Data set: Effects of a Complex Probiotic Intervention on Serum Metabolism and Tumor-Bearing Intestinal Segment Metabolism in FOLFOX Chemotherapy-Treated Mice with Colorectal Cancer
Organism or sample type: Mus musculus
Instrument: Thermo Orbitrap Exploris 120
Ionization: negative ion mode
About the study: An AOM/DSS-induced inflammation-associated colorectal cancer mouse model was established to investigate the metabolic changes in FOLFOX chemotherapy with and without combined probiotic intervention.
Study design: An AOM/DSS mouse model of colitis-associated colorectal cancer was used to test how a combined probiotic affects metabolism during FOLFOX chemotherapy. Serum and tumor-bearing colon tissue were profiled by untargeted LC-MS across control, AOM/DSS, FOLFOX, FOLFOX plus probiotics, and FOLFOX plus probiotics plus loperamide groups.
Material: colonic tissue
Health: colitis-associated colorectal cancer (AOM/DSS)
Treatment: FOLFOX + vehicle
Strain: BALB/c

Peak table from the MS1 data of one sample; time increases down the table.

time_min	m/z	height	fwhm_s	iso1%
0.27	224.026	1.0e6	3	-
0.28	315.108	1.6e6	2	-
0.28	511.271	1.5e6	3	-
0.28	551.266	1.3e6	2	-
0.28	237.148	1.2e6	2	-
0.28	553.318	8.8e5	3	-
0.28	525.251	7.8e5	3	-
0.28	509.256	7.5e5	4	-
0.28	279.028	7.4e5	3	-
0.28	555.334	6.4e5	3	-
0.30	121.029	8.4e5	5	-
0.31	306.241	1.2e6	2	-
0.31	1064.822	1.1e6	3	-
0.31	70.312	1.0e6	5	-
0.31	786.504	9.2e5	5	-
0.31	297.278	8.2e5	3	-
0.32	1040.821	1.0e6	2	-
0.32	847.580	7.7e5	3	-
0.33	249.006	1.7e6	8	-
0.33	379.224	1.4e6	3	-
0.33	98.024	1.2e6	30	-
0.33	377.209	1.2e6	5	-
0.33	1086.804	1.1e6	3	45
0.33	353.208	6.4e5	6	-
0.33	156.004	5.7e5	11	-
0.33	206.081	5.2e5	3	-
0.34	409.234	1.2e6	4	-
0.34	507.255	1.1e6	5	-
0.34	531.257	9.3e5	4	-
0.34	459.258	8.9e5	4	-
0.34	425.208	7.6e5	4	-
0.34	311.294	7.5e5	4	-
0.34	154.036	7.3e5	5	-
0.34	623.441	5.9e5	3	-
0.34	621.426	5.8e5	3	-
0.34	100.933	5.2e5	3	-
0.34	365.266	4.4e5	3	-
0.34	88.040	3.7e5	44	-
0.34	605.364	3.5e5	3	-
0.35	412.209	1.6e6	4	-
0.35	423.219	1.5e6	5	-
0.35	581.454	1.1e6	5	-
0.35	823.545	8.2e5	3	-
0.35	388.209	8.0e5	3	-
0.35	162.939	5.6e5	6	-
0.35	343.264	5.5e5	4	-
0.35	441.266	3.6e5	3	-
0.35	451.268	3.6e5	3	-
0.36	653.453	1.5e6	3	46
0.36	160.040	1.5e6	6	-
0.36	363.207	1.5e6	3	-
0.36	669.426	1.0e6	3	-
0.36	677.451	1.0e6	3	-
0.36	308.118	7.5e5	5	-
0.36	645.426	7.2e5	4	-
0.36	478.250	5.1e5	5	-
0.36	597.427	4.6e5	3	-
0.36	172.991	4.0e5	3	-
0.38	263.022	1.7e6	4	-
0.38	450.230	1.2e6	3	-
0.38	512.474	9.4e5	5	-
0.38	509.456	9.1e5	4	-
0.38	133.991	8.6e5	5	-
0.38	317.248	7.0e5	4	-
0.38	404.182	6.4e5	3	-
0.38	341.248	6.2e5	4	-
0.38	315.126	5.8e5	3	-
0.38	474.260	5.3e5	8	-
0.38	428.274	4.9e5	5	-
0.38	599.442	4.8e5	4	-
0.38	95.952	4.7e5	5	-
0.38	215.001	4.5e5	3	-
0.38	137.010	4.4e5	8	-
0.38	403.268	3.8e5	4	-
0.39	472.290	1.5e6	4	-
0.39	86.024	1.1e6	3	-
0.39	99.008	1.0e6	7	-
0.39	112.954	8.7e5	5	-
0.39	100.004	8.6e5	12	-
0.39	527.266	8.2e5	4	-
0.39	206.045	7.7e5	3	-
0.39	213.185	6.9e5	3	-
0.39	171.056	6.5e5	7	-
0.39	232.058	6.5e5	4	-
0.39	82.954	4.7e5	11	-
0.39	534.274	4.4e5	5	-
0.39	151.039	4.3e5	4	-
0.39	146.024	3.6e5	42	-
0.39	248.972	3.6e5	11	-
0.40	372.183	1.4e6	2	-
0.40	317.211	1.4e6	3	-
0.40	148.040	1.3e6	12	-
0.40	296.560	1.3e6	2	-
0.40	468.240	1.3e6	3	-
0.40	185.154	9.2e5	2	-
0.40	137.024	3.2e5	12	-
0.41	169.123	1.1e6	3	-
0.41	318.082	1.0e6	3	-
0.41	324.131	8.9e5	5	-
0.41	493.242	8.0e5	3	-
